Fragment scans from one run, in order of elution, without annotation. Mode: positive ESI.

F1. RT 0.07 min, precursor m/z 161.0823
(79.0294,0.141)
(92.0495,0.096)
(93.0449,0.637)
(94.0527,0.032)
(95.0605,0.164)
(96.0445,0.227)
(105.0449,0.034)
(107.0605,0.061)
(108.0557,0.071)
(110.0598,0.031)
(111.0556,0.103)
(119.0606,0.187)
(120.0558,0.919)
(121.0636,0.241)
(134.0715,0.188)
(136.0506,0.046)
(144.0557,0.031)
(161.0825,1.000)

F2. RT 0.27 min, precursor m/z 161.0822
(79.0294,0.136)
(92.0495,0.120)
(93.0449,0.678)
(94.0528,0.050)
(95.0605,0.202)
(96.0445,0.264)
(105.0703,0.050)
(107.0606,0.068)
(108.0558,0.095)
(111.0555,0.146)
(119.0339,0.053)
(119.0606,0.232)
(120.0558,0.942)
(121.0637,0.273)
(134.0715,0.188)
(136.0507,0.074)
(144.0562,0.042)
(161.0826,1.000)

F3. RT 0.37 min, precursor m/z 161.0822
(79.0293,0.147)
(92.0493,0.099)
(93.0449,0.668)
(94.0403,0.030)
(95.0605,0.181)
(96.0445,0.281)
(107.0607,0.064)
(108.0557,0.064)
(111.0555,0.083)
(119.0338,0.061)
(119.0607,0.249)
(120.0558,0.979)
(121.0637,0.277)
(133.0652,0.031)
(134.0715,0.163)
(136.0513,0.061)
(161.0825,1.000)

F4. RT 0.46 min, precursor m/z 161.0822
(79.0294,0.124)
(92.0495,0.096)
(93.0448,0.608)
(94.0527,0.039)
(95.0605,0.188)
(96.0445,0.221)
(105.0448,0.036)
(107.0605,0.063)
(108.0557,0.082)
(110.0603,0.033)
(111.0554,0.094)
(119.0339,0.051)
(119.0606,0.213)
(120.0558,0.880)
(121.0636,0.291)
(134.0714,0.178)
(136.0509,0.038)
(161.0826,1.000)

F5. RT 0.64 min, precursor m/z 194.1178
(107.0492,0.024)
(135.0442,0.395)
(176.1070,0.042)
(194.1178,1.000)

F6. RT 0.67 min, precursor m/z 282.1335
(105.0700,0.031)
(107.0854,0.023)
(132.0806,0.019)
(149.0963,0.089)
(151.0756,0.093)
(160.0759,0.030)
(176.1067,0.025)
(178.0864,0.149)
(191.1065,0.059)
(194.1176,0.108)
(218.1179,0.028)
(222.1121,0.035)
(224.0921,0.136)
(236.1283,0.281)
(240.1231,0.058)
(246.1320,0.022)
(264.1230,0.026)
(282.1337,1.000)

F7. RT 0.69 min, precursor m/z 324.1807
(264.1242,0.005)
(264.1591,0.007)
(280.1909,0.014)
(306.0623,0.006)
(306.1013,0.019)
(306.1417,0.012)
(306.1708,0.015)
(307.0942,0.005)
(307.1290,0.006)
(324.1806,1.000)

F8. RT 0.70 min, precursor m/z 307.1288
(95.0495,0.007)
(121.1014,0.006)
(173.0956,0.005)
(187.1124,0.008)
(199.1118,0.008)
(219.1134,0.005)
(229.1001,0.005)
(245.1292,0.060)
(247.1083,0.018)
(261.1220,0.017)
(263.1389,0.027)
(263.1754,0.007)
(271.1067,0.029)
(271.1339,0.006)
(289.0831,0.025)
(289.1182,0.174)
(289.1524,0.030)
(307.1290,1.000)

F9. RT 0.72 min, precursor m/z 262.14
(101.0780,0.005)
(124.0759,0.008)
(159.0471,0.007)
(174.9379,0.007)
(192.1004,0.006)
(192.9491,0.010)
(197.9547,0.009)
(215.9673,0.007)
(216.1022,0.022)
(216.1390,0.011)
(217.0740,0.005)
(217.1007,0.006)
(244.1328,0.048)
(262.1439,1.000)

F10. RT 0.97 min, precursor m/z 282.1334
(93.0702,0.030)
(107.0858,0.018)
(149.0964,0.042)
(151.0758,0.053)
(160.0764,0.013)
(178.0863,0.092)
(191.1069,0.035)
(194.1177,0.085)
(218.1180,0.033)
(222.1113,0.027)
(224.0922,0.086)
(236.1063,0.013)
(236.1283,0.190)
(240.1229,0.045)
(264.0905,0.015)
(264.1252,0.053)
(264.1611,0.014)
(282.1340,1.000)

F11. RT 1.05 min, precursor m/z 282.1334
(105.0697,0.017)
(131.0858,0.017)
(136.0618,0.051)
(149.0961,0.067)
(151.0755,0.074)
(160.0759,0.020)
(178.0860,0.135)
(191.1069,0.039)
(194.1173,0.089)
(206.0812,0.016)
(222.1130,0.018)
(224.0915,0.114)
(236.1283,0.243)
(240.1230,0.030)
(264.0844,0.065)
(264.1235,0.042)
(264.1614,0.014)
(282.1339,1.000)

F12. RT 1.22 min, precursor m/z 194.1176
(107.0492,0.023)
(135.0442,0.437)
(141.9703,0.019)
(142.9784,0.031)
(148.0759,0.015)
(149.0597,0.024)
(166.0867,0.015)
(170.9729,0.055)
(176.0705,0.025)
(176.1069,0.033)
(194.1177,1.000)

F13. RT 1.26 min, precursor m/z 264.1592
(144.0657,0.168)
(190.0720,0.027)
(190.0869,0.005)
(218.0818,0.009)
(218.1182,0.015)
(246.1122,0.026)
(246.1496,0.014)
(264.1596,1.000)

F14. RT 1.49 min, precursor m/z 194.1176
(107.0489,0.025)
(135.0441,0.388)
(141.9704,0.017)
(148.0756,0.014)
(166.0863,0.015)
(170.9730,0.029)
(176.0709,0.018)
(176.1068,0.036)
(194.1177,1.000)

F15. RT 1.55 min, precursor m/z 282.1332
(131.0858,0.022)
(149.0966,0.067)
(151.0751,0.071)
(160.0760,0.040)
(178.0867,0.134)
(191.1068,0.045)
(194.1174,0.107)
(218.1176,0.022)
(222.1131,0.039)
(224.0917,0.091)
(236.0917,0.039)
(236.1282,0.267)
(240.1232,0.051)
(246.1129,0.044)
(264.0852,0.036)
(264.1213,0.072)
(264.1630,0.022)
(282.1343,1.000)

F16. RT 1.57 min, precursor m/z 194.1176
(107.0493,0.027)
(121.0886,0.015)
(135.0442,0.355)
(135.0802,0.012)
(142.9786,0.015)
(148.1123,0.011)
(149.0598,0.012)
(170.9732,0.023)
(176.0703,0.020)
(176.1067,0.030)
(194.1177,1.000)

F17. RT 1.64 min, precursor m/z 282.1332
(105.0700,0.030)
(131.0854,0.014)
(149.0962,0.096)
(151.0757,0.068)
(160.0762,0.039)
(176.1075,0.025)
(178.0864,0.146)
(191.1060,0.051)
(194.1177,0.096)
(218.1181,0.036)
(222.1122,0.043)
(224.0923,0.130)
(236.1281,0.309)
(240.1229,0.063)
(246.1130,0.025)
(264.0879,0.037)
(264.1234,0.036)
(282.1339,1.000)

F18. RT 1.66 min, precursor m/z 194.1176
(107.0490,0.016)
(121.0890,0.020)
(135.0441,0.313)
(141.9703,0.012)
(142.9781,0.012)
(148.0752,0.012)
(148.1118,0.013)
(149.0597,0.015)
(166.0862,0.015)
(170.9727,0.020)
(176.0705,0.019)
(176.1067,0.030)
(194.1177,1.000)

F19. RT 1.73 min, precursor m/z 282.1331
(105.0700,0.023)
(107.0857,0.022)
(111.0807,0.024)
(149.0963,0.077)
(151.0754,0.078)
(160.0759,0.036)
(176.1072,0.025)
(178.0864,0.148)
(191.1064,0.061)
(194.1176,0.112)
(218.1181,0.024)
(222.1121,0.038)
(224.0919,0.131)
(236.1282,0.289)
(240.1226,0.058)
(264.0869,0.024)
(264.1201,0.049)
(282.1339,1.000)

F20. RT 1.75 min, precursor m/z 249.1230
(119.0854,0.009)
(144.0807,0.047)
(150.0584,0.011)
(157.1010,0.011)
(158.0969,0.065)
(172.0995,0.067)
(187.1231,0.270)
(202.0864,0.065)
(203.1053,0.010)
(204.1018,0.009)
(213.1030,0.040)
(231.0763,0.034)
(231.1140,0.159)
(231.1373,0.010)
(231.1488,0.025)
(232.0974,0.020)
(232.1329,0.039)
(249.1237,1.000)

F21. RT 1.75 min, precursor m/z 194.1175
(107.0492,0.019)
(121.0886,0.012)
(135.0441,0.348)
(141.9704,0.012)
(147.1169,0.013)
(148.0758,0.014)
(148.1120,0.015)
(166.0855,0.016)
(170.9734,0.019)
(176.0694,0.020)
(176.1067,0.027)
(194.1176,1.000)

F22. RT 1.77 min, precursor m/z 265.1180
(110.0600,0.014)
(119.0858,0.025)
(131.0859,0.014)
(159.1168,0.022)
(173.0961,0.011)
(174.0790,0.027)
(177.1030,0.013)
(203.1178,0.029)
(205.1225,0.012)
(219.1152,0.025)
(219.1397,0.024)
(221.1288,0.031)
(229.0984,0.045)
(247.0718,0.016)
(247.1085,0.251)
(247.1393,0.025)
(248.0917,0.031)
(265.1193,1.000)

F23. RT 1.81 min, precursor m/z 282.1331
(111.0806,0.017)
(131.0852,0.023)
(132.0808,0.023)
(149.0962,0.075)
(151.0756,0.075)
(160.0760,0.029)
(176.1067,0.021)
(178.0864,0.127)
(191.1067,0.055)
(194.1177,0.103)
(218.1183,0.017)
(222.1129,0.032)
(224.0919,0.131)
(236.1283,0.295)
(240.1234,0.062)
(264.0847,0.022)
(264.1207,0.035)
(282.1337,1.000)

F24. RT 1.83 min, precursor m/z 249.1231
(144.0811,0.028)
(158.0964,0.040)
(161.0964,0.010)
(172.0996,0.034)
(175.1117,0.009)
(187.1233,0.171)
(202.0866,0.040)
(203.1045,0.013)
(204.1020,0.016)
(205.1340,0.019)
(213.1021,0.020)
(231.0410,0.010)
(231.0764,0.026)
(231.1140,0.147)
(231.1492,0.024)
(232.0968,0.020)
(232.1334,0.045)
(249.1239,1.000)

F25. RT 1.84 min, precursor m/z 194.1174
(107.0491,0.026)
(135.0441,0.398)
(147.1170,0.026)
(148.0757,0.013)
(148.1119,0.015)
(166.0863,0.039)
(170.9726,0.021)
(176.0703,0.022)
(176.1065,0.034)
(177.1027,0.018)
(194.1176,1.000)

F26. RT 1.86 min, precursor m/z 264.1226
(144.1017,0.027)
(150.0917,0.006)
(160.1126,0.025)
(172.0760,0.007)
(190.0868,0.006)
(196.0966,0.027)
(200.1070,0.016)
(202.1229,0.017)
(218.1178,0.048)
(218.1551,0.007)
(220.1332,0.008)
(222.1122,0.008)
(236.1287,0.018)
(246.0748,0.008)
(246.1120,0.154)
(246.1499,0.020)
(247.1080,0.008)
(264.1234,1.000)

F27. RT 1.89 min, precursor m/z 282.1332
(105.0700,0.024)
(111.0806,0.018)
(131.0856,0.020)
(132.0809,0.025)
(149.0963,0.086)
(151.0755,0.091)
(160.0757,0.030)
(176.1072,0.019)
(178.0863,0.154)
(191.1066,0.059)
(194.1176,0.099)
(218.1179,0.024)
(222.1127,0.034)
(224.0920,0.132)
(236.1283,0.289)
(240.1230,0.066)
(264.1208,0.028)
(282.1335,1.000)

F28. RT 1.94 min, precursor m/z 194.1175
(107.0491,0.025)
(135.0441,0.411)
(147.1170,0.038)
(148.0760,0.014)
(148.1117,0.025)
(166.0863,0.040)
(170.9734,0.016)
(176.0343,0.018)
(176.0701,0.026)
(176.1068,0.058)
(194.1177,1.000)

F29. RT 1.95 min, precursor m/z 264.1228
(144.1025,0.006)
(160.1118,0.030)
(162.0910,0.006)
(172.0758,0.005)
(187.0996,0.006)
(196.0970,0.016)
(200.1071,0.012)
(218.1175,0.043)
(220.1336,0.011)
(222.1127,0.017)
(228.1022,0.011)
(236.0910,0.005)
(246.0746,0.009)
(246.1124,0.142)
(246.1490,0.018)
(264.1233,1.000)

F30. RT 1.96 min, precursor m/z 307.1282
(122.0600,0.012)
(143.0862,0.013)
(173.0961,0.027)
(215.1064,0.021)
(229.0975,0.032)
(243.1131,0.024)
(245.1293,0.054)
(247.1090,0.020)
(261.1231,0.047)
(261.1489,0.012)
(262.1075,0.024)
(263.1385,0.048)
(271.1078,0.023)
(289.0808,0.042)
(289.1178,0.287)
(289.1523,0.032)
(290.1026,0.027)
(307.1290,1.000)

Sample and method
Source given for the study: environmental samples
Instrument: Q Exactive
Method: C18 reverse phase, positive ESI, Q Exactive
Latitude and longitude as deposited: 34.85 N, 121.51 W
Extract: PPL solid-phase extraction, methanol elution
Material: seawater dissolved organic matter
Data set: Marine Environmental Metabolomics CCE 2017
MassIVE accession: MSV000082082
